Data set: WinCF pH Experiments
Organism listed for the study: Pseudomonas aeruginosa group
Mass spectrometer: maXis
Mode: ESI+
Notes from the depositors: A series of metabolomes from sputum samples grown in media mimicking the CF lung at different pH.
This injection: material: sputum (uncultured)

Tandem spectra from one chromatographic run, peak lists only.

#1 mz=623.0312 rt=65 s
185.9429, 17% | 274.9380, 18% | 279.0933, 17%
349.0219, 15% | 387.0868, 23% | 387.1924, 17%
393.9689, 21% | 406.9922, 16% | 413.9876, 17%
415.9717, 15% | 416.0102, 18% | 472.9178, 18%
477.9787, 22% | 485.2127, 19% | 496.9961, 17%
520.2068, 17% | 540.0037, 62% | 541.0212, 19%
542.0944, 23% | 576.2391, 27% | 619.0786, 18%
623.0258, 100%

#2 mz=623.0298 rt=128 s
182.9033, 28% | 203.0484, 31% | 237.1453, 26%
265.9454, 35% | 269.9312, 37% | 287.9471, 29%
297.9684, 22% | 329.9601, 33% | 331.9417, 22%
358.1190, 33% | 369.8751, 44% | 398.8762, 33%
446.8155, 28% | 454.4488, 35% | 477.9827, 86%
503.2325, 28% | 515.1366, 30% | 534.4019, 29%
539.9996, 88% | 541.0021, 25% | 558.0186, 27%
623.0303, 100%

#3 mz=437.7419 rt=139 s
50.9179, 14% | 126.0568, 22% | 127.0865, 100%
128.0878, 24% | 147.0712, 14% | 155.0815, 95%
155.1140, 16% | 156.0842, 23% | 167.1115, 15%
195.1147, 23% | 244.1336, 14% | 245.1338, 14%
252.1369, 39% | 253.1370, 27% | 283.1776, 29%
284.1759, 15% | 292.1574, 18% | 309.0359, 18%
312.6807, 16% | 349.1706, 14% | 364.8920, 15%
380.2280, 44%

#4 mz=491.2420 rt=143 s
115.0853, 29% | 155.0820, 58% | 155.1114, 33%
212.1364, 44% | 213.1316, 34% | 214.1311, 60%
222.1168, 29% | 226.1191, 80% | 238.1414, 30%
257.1167, 43% | 297.1609, 100% | 328.1970, 28%
339.1990, 30% | 345.6863, 50% | 345.7246, 28%
354.2055, 50% | 361.1991, 28% | 363.1379, 30%
368.1968, 34% | 380.1588, 40% | 468.2915, 52%
479.2364, 39%

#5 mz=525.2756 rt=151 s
126.0549, 16% | 127.0850, 57% | 128.0928, 13%
155.0806, 100% | 186.1219, 13% | 216.9744, 14%
236.1181, 13% | 245.1275, 13% | 252.1351, 25%
252.1609, 19% | 288.9959, 13% | 336.2183, 15%
341.1789, 18% | 348.1275, 14% | 357.6943, 13%
371.6935, 16% | 380.2576, 13% | 420.7313, 14%
430.2287, 14% | 446.2278, 15% | 461.8694, 14%
508.7326, 14%

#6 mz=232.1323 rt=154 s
107.9730, 15% | 108.0515, 16% | 109.9962, 17%
110.0715, 100% | 111.0760, 22% | 115.0650, 17%
116.0800, 16% | 122.0780, 16% | 123.0529, 13%
124.0671, 47% | 126.0421, 15% | 129.1044, 14%
136.0746, 73% | 136.9325, 13% | 137.0744, 22%
138.0630, 13% | 139.0503, 16% | 157.0460, 13%
175.1185, 24% | 191.1095, 13% | 209.1295, 17%
223.0748, 16%

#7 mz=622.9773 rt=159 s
96.9157, 5% | 127.0861, 30% | 147.0747, 16%
155.0830, 18% | 157.0981, 8% | 167.0805, 5%
172.0788, 7% | 198.1213, 8% | 199.1024, 5%
227.1065, 8% | 244.1275, 100% | 245.1323, 19%
247.1388, 5% | 254.1722, 5% | 260.1393, 6%
285.7171, 5% | 294.1617, 6% | 316.1628, 5%
331.1620, 23% | 477.2338, 7% | 502.7466, 6%
572.0331, 5%

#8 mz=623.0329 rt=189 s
226.1217, 44% | 283.1898, 44% | 351.9734, 48%
358.2005, 43% | 367.6504, 56% | 381.1578, 59%
404.3503, 61% | 415.9601, 44% | 433.1367, 41%
433.9810, 45% | 454.1827, 43% | 455.9988, 48%
494.3061, 45% | 519.2241, 40% | 535.6627, 39%
540.0032, 75% | 543.8645, 45% | 558.0125, 52%
558.3535, 48% | 616.8853, 55% | 620.8908, 38%
623.0331, 100%

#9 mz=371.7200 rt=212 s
98.0245, 9% | 106.0511, 30% | 107.0538, 10%
110.0716, 17% | 142.0878, 11% | 169.0959, 11%
183.1480, 48% | 185.1651, 10% | 187.1060, 48%
188.1106, 26% | 211.1423, 100% | 212.1476, 10%
213.1560, 13% | 215.1021, 14% | 239.1086, 9%
282.2180, 11% | 292.6807, 10% | 310.2122, 43%
312.1541, 28% | 312.2168, 10% | 313.1550, 12%
319.2373, 9%

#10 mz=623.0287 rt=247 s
136.0732, 40% | 145.0556, 26% | 195.1118, 26%
199.0688, 21% | 201.1214, 24% | 208.9627, 21%
225.0981, 24% | 250.9786, 21% | 305.2525, 22%
308.9169, 21% | 402.2939, 19% | 404.9736, 21%
437.1957, 21% | 441.1906, 22% | 446.2109, 21%
455.9942, 20% | 477.9893, 35% | 510.7386, 20%
540.0084, 42% | 576.7784, 21% | 581.2603, 23%
623.0294, 100%

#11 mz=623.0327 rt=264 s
49.9987, 25% | 127.0481, 28% | 133.0594, 31%
135.1148, 25% | 136.0761, 59% | 249.1113, 27%
308.9411, 26% | 316.9053, 29% | 329.4006, 40%
413.9688, 27% | 425.1637, 26% | 477.9839, 45%
478.9842, 33% | 499.2982, 29% | 510.7247, 32%
524.8729, 27% | 540.0040, 41% | 558.0095, 25%
567.5112, 39% | 598.3485, 25% | 608.5883, 30%
623.0337, 100%

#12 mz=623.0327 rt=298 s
46.0600, 32% | 121.1033, 24% | 133.0872, 19%
164.1060, 33% | 209.1095, 22% | 270.9778, 19%
322.0292, 22% | 392.2746, 20% | 409.0163, 22%
427.9850, 20% | 432.8347, 22% | 437.2003, 27%
441.2914, 28% | 442.1854, 19% | 443.2896, 21%
445.5021, 25% | 458.3437, 19% | 466.9546, 21%
507.2009, 21% | 520.1984, 19% | 540.0087, 100%
623.0339, 98%

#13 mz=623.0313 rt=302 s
127.0439, 21% | 136.0756, 22% | 204.9594, 23%
226.8223, 24% | 230.9634, 22% | 301.1374, 26%
331.1857, 20% | 332.9824, 21% | 342.9400, 21%
373.1552, 24% | 385.8483, 25% | 437.1461, 30%
437.1905, 24% | 457.9776, 21% | 464.2051, 24%
477.9806, 20% | 516.3381, 23% | 540.0075, 100%
558.0182, 36% | 559.1755, 20% | 590.5902, 25%
623.0280, 47%

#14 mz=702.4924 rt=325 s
120.0778, 6% | 133.0687, 6% | 184.0714, 12%
268.2691, 7% | 284.8745, 8% | 286.3156, 7%
288.2874, 100% | 288.3318, 12% | 289.2881, 19%
290.7150, 7% | 335.2124, 7% | 365.1310, 9%
383.2364, 7% | 402.1902, 7% | 430.9876, 8%
437.1375, 8% | 437.1944, 11% | 443.0003, 6%
447.0132, 7% | 471.7772, 7% | 535.2526, 7%
644.0142, 10%

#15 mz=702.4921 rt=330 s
69.1021, 4% | 184.0700, 19% | 221.1316, 4%
288.2878, 100% | 289.2919, 35% | 310.2708, 10%
437.1925, 8% | 581.0979, 4% | 644.0121, 5%

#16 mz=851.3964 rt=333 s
119.0883, 4% | 344.8565, 4% | 364.8576, 5%
437.1933, 100% | 438.1971, 19% | 439.2086, 12%
551.3015, 5%

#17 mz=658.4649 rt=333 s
141.8512, 4% | 242.2812, 4% | 244.2625, 100%
244.3034, 8% | 245.2671, 11% | 247.0616, 5%
267.1041, 4% | 382.2369, 5% | 437.1877, 17%
449.9135, 4% | 475.9008, 5% | 552.1326, 6%
558.9917, 4% | 565.2408, 5% | 631.3799, 4%

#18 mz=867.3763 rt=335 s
437.1904, 13% | 453.1653, 100% | 454.1692, 29%
455.1677, 15%

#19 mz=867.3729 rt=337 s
437.1894, 7% | 453.1674, 100% | 454.1703, 34%
455.1687, 18%

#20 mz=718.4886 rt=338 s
119.0868, 6% | 175.1328, 4% | 184.0737, 29%
184.0992, 4% | 185.0741, 5% | 234.2497, 4%
304.2837, 100% | 305.2100, 5% | 305.2861, 14%
306.2875, 11% | 437.1912, 30% | 438.1931, 8%
438.2770, 4% | 439.1893, 4% | 453.1736, 5%
698.1339, 4%

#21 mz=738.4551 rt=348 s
118.0824, 6% | 168.1461, 5% | 179.0343, 6%
183.0596, 5% | 184.0727, 16% | 297.1357, 7%
324.2502, 5% | 325.1184, 5% | 327.2581, 5%
360.3990, 7% | 369.7533, 6% | 435.2158, 6%
437.1925, 100% | 437.2658, 7% | 438.1986, 32%
439.1958, 6% | 439.2517, 9% | 441.0199, 5%
544.3605, 5% | 606.2769, 6% | 635.0570, 5%
735.5499, 6%

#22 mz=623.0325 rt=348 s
101.0807, 41% | 114.1011, 28% | 123.0431, 35%
124.0882, 28% | 185.0849, 27% | 187.0996, 29%
203.1791, 30% | 216.9014, 32% | 252.1927, 33%
323.1930, 32% | 324.2450, 55% | 370.8971, 29%
415.9681, 28% | 423.8702, 28% | 426.3087, 32%
437.1888, 48% | 458.2218, 30% | 471.1605, 31%
512.1281, 32% | 531.1680, 31% | 584.7260, 31%
623.0348, 100%

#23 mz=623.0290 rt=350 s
227.9974, 22% | 233.1527, 25% | 237.0080, 26%
256.1317, 28% | 261.0336, 23% | 277.2404, 26%
279.0604, 28% | 287.0362, 25% | 307.1903, 23%
316.3895, 24% | 324.3340, 23% | 330.9471, 26%
333.3127, 28% | 361.2939, 23% | 363.2840, 24%
365.2264, 22% | 384.9314, 26% | 387.0089, 22%
500.1968, 25% | 540.0144, 45% | 619.3908, 29%
623.0255, 100%

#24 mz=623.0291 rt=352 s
151.1464, 37% | 173.0188, 50% | 232.9916, 38%
233.1433, 54% | 240.1579, 38% | 258.2833, 44%
267.1203, 55% | 307.2213, 63% | 339.2841, 47%
371.1595, 45% | 374.4077, 41% | 381.0448, 53%
424.2014, 41% | 465.0659, 41% | 475.7794, 48%
476.2099, 46% | 477.9862, 100% | 507.0257, 38%
516.2383, 41% | 558.0052, 44% | 583.3515, 46%
623.0280, 100%

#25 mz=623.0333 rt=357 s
109.1058, 55% | 118.9999, 43% | 125.9952, 51%
163.0558, 46% | 176.9948, 57% | 261.1761, 41%
267.9462, 41% | 286.3056, 45% | 293.1707, 53%
321.2517, 63% | 327.2075, 53% | 338.2990, 41%
338.3575, 42% | 366.1346, 52% | 370.8508, 49%
422.4265, 50% | 441.0154, 44% | 459.3183, 47%
501.0992, 49% | 540.0078, 66% | 581.2076, 41%
623.0334, 100%

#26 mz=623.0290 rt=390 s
184.0721, 53% | 227.1308, 42% | 267.2375, 68%
271.3148, 43% | 276.0137, 55% | 294.2234, 53%
305.9651, 48% | 332.1342, 47% | 335.2496, 46%
343.2161, 56% | 347.1754, 52% | 350.1743, 44%
352.2455, 61% | 352.2802, 100% | 366.1424, 52%
367.9742, 47% | 371.1594, 49% | 395.1537, 50%
443.8546, 60% | 486.1461, 48% | 559.9796, 59%
585.4808, 43%

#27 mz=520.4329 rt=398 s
127.1536, 7% | 129.0524, 7% | 149.0229, 9%
163.0913, 7% | 182.0817, 6% | 184.0744, 20%
207.9868, 8% | 222.8699, 6% | 232.1337, 6%
235.9226, 5% | 242.2822, 100% | 243.2888, 20%
249.0581, 5% | 252.9063, 6% | 301.1406, 9%
302.1486, 6% | 319.1601, 7% | 333.1925, 6%
389.1779, 6% | 412.2220, 5% | 459.2798, 6%
517.3547, 6%

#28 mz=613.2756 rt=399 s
97.0665, 14% | 106.1201, 12% | 112.1203, 15%
135.0041, 13% | 177.1085, 13% | 252.8875, 12%
265.2686, 13% | 272.2508, 14% | 291.2237, 13%
301.1385, 42% | 302.1439, 27% | 303.1516, 13%
333.2417, 11% | 335.1252, 100% | 335.2097, 12%
335.2528, 18% | 336.1315, 28% | 337.0964, 16%
337.1375, 14% | 337.1974, 14% | 338.3357, 12%
345.8947, 16%

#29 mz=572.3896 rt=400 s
133.0883, 20% | 135.0826, 15% | 149.0210, 53%
150.0414, 15% | 156.9406, 17% | 168.1048, 14%
183.2101, 14% | 195.1480, 15% | 205.0853, 13%
207.0249, 14% | 247.1327, 18% | 266.9970, 14%
270.3170, 14% | 279.1642, 35% | 293.1717, 13%
293.2037, 16% | 294.2388, 43% | 297.2337, 16%
301.1390, 100% | 302.1451, 18% | 465.2490, 13%
483.2422, 26%

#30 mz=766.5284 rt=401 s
104.1087, 15% | 128.1418, 14% | 133.0855, 29%
147.0833, 12% | 159.1002, 13% | 177.1165, 11%
184.0728, 100% | 185.0707, 11% | 185.1145, 14%
186.0750, 14% | 249.0959, 12% | 261.2211, 11%
270.3170, 12% | 283.2598, 10% | 301.1281, 15%
326.9164, 12% | 354.0346, 12% | 419.2785, 12%
504.5850, 13% | 526.3273, 11% | 586.1781, 11%
686.5380, 10%

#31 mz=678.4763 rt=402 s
122.0660, 14% | 131.0699, 14% | 133.0851, 100%
163.1112, 14% | 165.0900, 47% | 175.0938, 16%
177.1108, 46% | 184.0747, 38% | 191.1043, 22%
217.1209, 15% | 221.1369, 16% | 247.2049, 57%
248.2057, 23% | 249.2120, 22% | 253.1416, 19%
273.2191, 19% | 291.2336, 51% | 291.2712, 15%
292.2354, 21% | 335.2539, 23% | 447.2614, 22%
537.5593, 15%

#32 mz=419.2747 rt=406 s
112.0508, 9% | 113.0673, 12% | 124.0859, 10%
124.9376, 9% | 130.0920, 10% | 132.1028, 9%
136.1149, 9% | 163.0228, 11% | 171.0634, 8%
176.0968, 9% | 184.0701, 20% | 189.1633, 10%
249.1304, 9% | 292.1199, 13% | 292.2966, 10%
293.1342, 13% | 301.2889, 11% | 321.1341, 11%
332.2137, 10% | 349.1407, 8% | 355.2549, 8%
419.2755, 100%

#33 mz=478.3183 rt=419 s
162.1332, 13% | 173.0241, 13% | 177.0423, 12%
182.9303, 11% | 184.9901, 13% | 215.1308, 15%
216.9071, 11% | 225.0444, 11% | 235.2088, 10%
281.0527, 12% | 306.9984, 11% | 312.3257, 13%
337.2104, 13% | 382.8629, 12% | 400.0845, 13%
405.3337, 12% | 420.4881, 13% | 426.2263, 11%
435.2734, 12% | 468.7986, 11% | 476.5515, 12%
478.3167, 100%

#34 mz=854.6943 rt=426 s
146.9965, 7% | 165.0622, 7% | 166.9625, 8%
184.0721, 100% | 185.0745, 12% | 202.0359, 7%
208.0300, 6% | 283.0224, 6% | 328.9323, 7%
332.2211, 6% | 374.9544, 6% | 425.2791, 6%
439.9684, 6% | 513.2487, 6% | 554.3210, 5%
558.0573, 9% | 590.8800, 7% | 605.5526, 6%
624.9735, 6% | 793.6477, 8% | 850.6751, 5%
854.6992, 12%

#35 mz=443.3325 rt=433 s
98.9891, 8% | 125.0063, 11% | 137.0951, 9%
154.9379, 10% | 164.9316, 20% | 173.0473, 10%
193.1175, 10% | 216.9829, 9% | 227.1243, 10%
261.1403, 11% | 266.7984, 8% | 275.1617, 9%
275.8711, 10% | 288.2930, 9% | 313.1935, 10%
332.9599, 12% | 340.1620, 11% | 340.2390, 10%
357.2314, 8% | 394.1695, 9% | 424.8560, 9%
443.3340, 100%

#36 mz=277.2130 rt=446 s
95.0871, 10% | 107.0826, 8% | 119.0672, 14%
121.0314, 15% | 124.0550, 12% | 147.1122, 10%
149.0232, 100% | 151.1294, 5% | 161.0670, 10%
190.0914, 12% | 192.0835, 10% | 204.0952, 12%
217.1005, 6% | 218.1033, 11% | 219.0996, 8%
223.0066, 11% | 264.1303, 14%

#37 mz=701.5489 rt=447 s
78.9419, 5% | 107.0868, 6% | 124.0838, 5%
133.0872, 4% | 184.0728, 100% | 184.1096, 13%
185.0749, 11% | 270.3140, 4% | 279.2751, 9%
308.2928, 5% | 337.2707, 11% | 338.2727, 8%
339.2867, 6% | 364.2599, 5% | 365.2607, 4%
390.8586, 4% | 405.1581, 4% | 564.5537, 5%

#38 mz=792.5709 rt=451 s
184.0727, 100% | 185.0757, 21% | 339.2878, 5%
605.5490, 44% | 606.5515, 14% | 607.5523, 4%
735.5312, 4% | 788.6034, 5% | 789.6135, 4%

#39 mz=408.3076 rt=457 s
75.9265, 8% | 96.0840, 8% | 125.0017, 8%
133.0836, 8% | 153.0217, 11% | 161.1375, 9%
164.9292, 7% | 164.9804, 9% | 178.1231, 9%
184.0712, 100% | 185.0731, 9% | 191.1808, 7%
195.1146, 9% | 196.1210, 8% | 250.1771, 16%
262.2534, 7% | 264.2657, 43% | 265.2705, 14%
265.3171, 9% | 280.0306, 8% | 311.1850, 9%
311.2131, 8%

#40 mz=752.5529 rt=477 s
58.0168, 4% | 121.0982, 4% | 123.1156, 5%
125.0010, 5% | 135.1147, 5% | 146.9826, 7%
164.0088, 15% | 184.0719, 100% | 185.0757, 12%
186.0746, 11% | 219.2051, 4% | 222.2290, 4%
308.2984, 4% | 309.3079, 4% | 337.2761, 8%
339.2976, 4% | 363.2872, 5% | 365.1382, 7%
709.5226, 6% | 750.6169, 4%

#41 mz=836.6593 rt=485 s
95.0891, 11% | 120.9674, 14% | 146.9749, 11%
165.1619, 12% | 184.0721, 100% | 186.0814, 11%
269.2247, 17% | 361.2761, 31% | 364.2795, 11%
366.1388, 12% | 474.3716, 26% | 494.5657, 18%
538.5927, 11% | 651.5311, 17% | 655.5525, 11%
695.6311, 20% | 696.6525, 12% | 697.6281, 10%
723.6306, 15% | 776.5831, 12% | 780.6207, 13%
834.5951, 16%

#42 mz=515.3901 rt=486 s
124.9376, 9% | 129.0930, 10% | 130.1544, 11%
140.1447, 9% | 144.9599, 15% | 160.9281, 8%
162.0497, 6% | 164.9140, 8% | 229.9462, 8%
254.2412, 10% | 259.0857, 7% | 275.1226, 10%
283.3118, 10% | 286.0567, 9% | 364.3035, 7%
377.2092, 10% | 415.3638, 9% | 436.3772, 7%
457.3011, 10% | 505.4156, 7% | 512.5745, 9%
515.3898, 100%

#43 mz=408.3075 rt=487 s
95.0851, 17% | 116.9360, 21% | 123.0672, 17%
124.9980, 21% | 136.0718, 16% | 141.0780, 18%
150.1022, 16% | 165.1080, 14% | 178.1215, 22%
184.0720, 100% | 194.1190, 15% | 206.1496, 35%
216.9773, 14% | 221.1711, 15% | 242.2818, 23%
250.1740, 41% | 262.2564, 17% | 264.2692, 72%
265.2650, 16% | 268.3073, 14% | 390.3669, 14%
406.2345, 14%

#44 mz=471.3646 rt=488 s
129.1404, 10% | 137.0953, 10% | 139.0713, 10%
143.9827, 8% | 174.0636, 10% | 184.0719, 9%
226.2477, 11% | 239.1639, 10% | 250.0661, 10%
254.2357, 11% | 270.2743, 11% | 295.2028, 7%
306.1247, 18% | 324.3228, 11% | 362.1705, 8%
401.2260, 7% | 402.3695, 7% | 404.1339, 6%
427.3390, 10% | 466.7778, 6% | 469.3537, 12%
471.3633, 100%

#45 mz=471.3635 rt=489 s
128.0785, 15% | 149.1337, 25% | 165.1333, 12%
175.0692, 10% | 240.2221, 13% | 247.1666, 11%
255.1140, 10% | 271.1864, 12% | 286.3185, 15%
298.3147, 17% | 306.1292, 10% | 307.1302, 10%
339.2034, 12% | 362.1898, 9% | 373.3347, 10%
397.1506, 10% | 401.0143, 13% | 428.3251, 13%
435.3929, 10% | 450.4948, 14% | 469.5253, 10%
471.3637, 100%

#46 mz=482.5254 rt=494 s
99.8730, 10% | 111.1182, 8% | 122.0700, 8%
140.0643, 7% | 170.0920, 9% | 173.0785, 9%
187.1451, 8% | 187.8011, 8% | 203.1075, 8%
226.2478, 21% | 228.2296, 9% | 230.2562, 7%
254.2857, 14% | 254.8027, 9% | 258.2761, 16%
259.1010, 9% | 282.3094, 8% | 301.0777, 10%
417.3705, 8% | 464.5235, 16% | 480.5100, 100%
482.5272, 93%

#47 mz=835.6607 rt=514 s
146.9818, 13% | 173.1284, 10% | 177.0844, 11%
184.0727, 100% | 184.0996, 10% | 271.2455, 18%
285.2332, 9% | 331.2972, 10% | 361.2787, 43%
362.2694, 14% | 362.7416, 11% | 365.3094, 11%
389.3081, 10% | 444.1929, 12% | 475.3773, 12%
493.4787, 9% | 652.5922, 9% | 653.4658, 10%
693.6041, 13% | 776.5915, 11% | 779.5496, 10%
835.6621, 15%

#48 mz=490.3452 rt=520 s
45.0232, 6% | 173.0348, 5% | 175.1250, 6%
183.0893, 7% | 191.2224, 6% | 201.1584, 6%
208.1392, 6% | 215.1253, 6% | 249.0658, 11%
305.1271, 28% | 306.1352, 11% | 306.2053, 6%
355.3153, 5% | 361.1920, 100% | 361.2367, 11%
361.2941, 6% | 362.1926, 34% | 365.1431, 6%
417.2562, 42% | 418.2547, 20% | 473.3166, 8%
474.3115, 6%

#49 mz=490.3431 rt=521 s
110.0568, 4% | 120.0802, 5% | 162.1081, 5%
249.0662, 5% | 251.1333, 4% | 254.2452, 7%
285.2105, 5% | 305.1275, 17% | 306.1273, 4%
309.2039, 4% | 327.8591, 4% | 331.1136, 5%
361.1927, 100% | 361.2585, 7% | 362.1949, 26%
387.3141, 4% | 399.2780, 5% | 417.2574, 40%
417.3235, 6% | 418.2598, 10% | 420.8964, 5%
473.0870, 5%

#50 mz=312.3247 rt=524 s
95.0890, 10% | 97.0627, 10% | 97.0999, 11%
99.0467, 14% | 101.0647, 12% | 109.0664, 14%
123.0430, 10% | 123.1202, 10% | 130.1222, 9%
131.0495, 13% | 142.1189, 9% | 172.0816, 13%
177.1588, 11% | 187.0859, 9% | 194.0970, 9%
200.0967, 11% | 229.1152, 11% | 230.1454, 10%
256.0998, 12% | 297.1458, 10% | 310.3077, 31%
312.3236, 100%

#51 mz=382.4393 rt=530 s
109.1014, 9% | 127.1108, 8% | 128.1123, 9%
129.1086, 11% | 130.1614, 8% | 131.1721, 10%
165.1640, 7% | 182.0761, 7% | 184.0690, 9%
186.9061, 9% | 201.8378, 8% | 207.1961, 7%
212.2451, 12% | 227.1063, 7% | 244.2564, 9%
270.3198, 9% | 271.3202, 8% | 296.2926, 8%
319.2271, 7% | 333.2211, 7% | 340.3453, 8%
382.4391, 100%

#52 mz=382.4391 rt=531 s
95.0812, 7% | 124.0792, 8% | 124.1501, 8%
130.1658, 7% | 147.1146, 7% | 156.1728, 7%
173.1339, 7% | 184.0723, 7% | 187.1076, 9%
207.1736, 7% | 244.2656, 10% | 260.1459, 7%
268.3335, 8% | 285.7677, 7% | 296.3170, 7%
297.3376, 7% | 299.1776, 8% | 311.8130, 7%
327.3513, 10% | 340.3605, 7% | 359.6858, 7%
382.4397, 100%

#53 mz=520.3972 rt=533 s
154.1548, 13% | 165.1182, 16% | 187.0694, 11%
189.1660, 11% | 209.0948, 14% | 209.1207, 12%
223.0627, 11% | 249.0863, 13% | 254.2477, 100%
255.2497, 53% | 267.1537, 24% | 267.1852, 11%
270.3118, 11% | 361.1945, 11% | 417.2588, 12%
452.3791, 11% | 472.3730, 12% | 480.5217, 11%
517.3498, 15% | 517.4719, 13% | 518.4083, 11%
520.3984, 87%

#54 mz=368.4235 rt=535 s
74.9734, 3% | 98.9833, 3% | 99.0466, 4%
127.0347, 3% | 145.1034, 3% | 147.1121, 3%
170.9931, 3% | 188.0031, 3% | 212.1903, 4%
220.0743, 3% | 227.2204, 3% | 249.7173, 3%
264.2851, 4% | 294.3220, 3% | 296.3340, 4%
298.2704, 3% | 323.1961, 3% | 324.3120, 3%
334.3487, 3% | 352.3591, 9% | 366.1648, 3%
368.4241, 100%

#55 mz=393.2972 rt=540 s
109.1016, 7% | 112.0887, 7% | 121.0278, 7%
135.1196, 6% | 149.0232, 100% | 150.0238, 8%
150.0551, 6% | 151.0211, 7% | 166.0929, 6%
167.0319, 7% | 184.0688, 11% | 189.1251, 6%
236.2312, 6% | 264.2665, 6% | 266.2893, 7%
268.2684, 5% | 268.3010, 7% | 281.1594, 7%
303.0650, 7% | 338.3392, 5% | 374.3578, 6%

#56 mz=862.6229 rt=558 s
184.0711, 51% | 185.0820, 7% | 264.2666, 30%
265.2721, 10% | 282.2781, 10% | 355.3560, 8%
383.4076, 7% | 385.2782, 14% | 387.2831, 11%
389.3035, 10% | 494.5552, 9% | 496.5708, 8%
502.4985, 18% | 503.4967, 7% | 510.5496, 8%
520.4336, 8% | 520.5063, 100% | 520.6141, 9%
521.5099, 52% | 522.5214, 8% | 720.6155, 7%
844.6181, 8%

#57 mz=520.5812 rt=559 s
124.0878, 11% | 132.0977, 12% | 170.0509, 12%
206.1418, 13% | 243.1550, 12% | 254.2445, 13%
256.2384, 13% | 267.1566, 21% | 269.1577, 11%
270.2700, 11% | 270.3061, 12% | 271.3111, 13%
281.2158, 13% | 284.2911, 13% | 322.1942, 21%
361.3008, 13% | 391.1948, 15% | 419.2292, 13%
447.2673, 15% | 507.9836, 12% | 518.5591, 22%
520.5799, 100%

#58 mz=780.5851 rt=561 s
123.1114, 5% | 146.9801, 5% | 147.1146, 5%
149.1468, 5% | 164.0059, 7% | 184.0730, 100%
185.0785, 8% | 186.0738, 7% | 270.2301, 5%
337.2713, 24% | 339.2906, 11% | 361.2750, 22%
362.2749, 8% | 387.3020, 8% | 389.3026, 19%
420.3215, 7% | 510.2358, 5% | 639.5618, 6%
640.5637, 7% | 641.5819, 6% | 720.5837, 6%
723.4836, 7%

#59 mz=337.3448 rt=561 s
97.1038, 53% | 107.0908, 62% | 110.1088, 100%
125.0777, 83% | 140.1000, 67% | 147.0905, 64%
156.1753, 50% | 179.1220, 70% | 189.1115, 51%
220.0893, 58% | 221.1019, 49% | 233.1526, 66%
237.1793, 76% | 240.7837, 50% | 256.1284, 67%
261.1248, 66% | 264.1012, 66% | 270.3105, 52%
280.0905, 78% | 295.1583, 64% | 296.1479, 60%
320.3333, 60%

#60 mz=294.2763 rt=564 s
97.0494, 7% | 97.0663, 7% | 105.0352, 7%
110.0612, 16% | 111.0679, 5% | 122.1030, 7%
124.8417, 4% | 133.0752, 8% | 176.0883, 6%
184.0823, 5% | 213.1058, 5% | 215.1798, 5%
226.1485, 5% | 237.1112, 5% | 241.2737, 5%
250.0875, 4% | 253.1143, 5% | 255.1424, 6%
256.9044, 7% | 259.9849, 5% | 277.7294, 4%
294.2777, 100%

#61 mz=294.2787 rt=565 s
71.0354, 8% | 109.1058, 9% | 110.0630, 15%
120.0844, 9% | 135.0457, 11% | 137.1070, 7%
141.9957, 10% | 149.0206, 6% | 152.1084, 13%
172.0868, 12% | 176.0704, 10% | 191.0655, 6%
191.0984, 12% | 194.1552, 10% | 196.8037, 8%
209.1065, 11% | 213.1134, 11% | 237.1028, 9%
252.2652, 12% | 294.2782, 100%

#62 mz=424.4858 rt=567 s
95.0891, 8% | 124.1170, 8% | 132.0984, 9%
133.1055, 11% | 136.1243, 7% | 146.9845, 9%
175.1512, 9% | 184.0803, 8% | 195.8680, 9%
200.2290, 9% | 209.0606, 13% | 214.2481, 9%
244.1484, 10% | 263.2750, 7% | 270.1211, 7%
270.3064, 8% | 275.2911, 7% | 350.3083, 8%
353.7693, 7% | 354.3715, 9% | 422.2128, 9%
424.4864, 100%

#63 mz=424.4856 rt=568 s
99.0505, 8% | 119.0822, 9% | 123.0781, 8%
147.1120, 9% | 165.1258, 6% | 165.1641, 10%
167.9938, 6% | 172.1987, 6% | 181.0825, 10%
182.1460, 8% | 200.2314, 7% | 211.0711, 7%
214.2481, 7% | 231.2047, 8% | 244.2597, 8%
256.3062, 6% | 257.3033, 8% | 282.2767, 8%
381.1686, 6% | 391.3531, 8% | 406.3023, 6%
424.4846, 100%
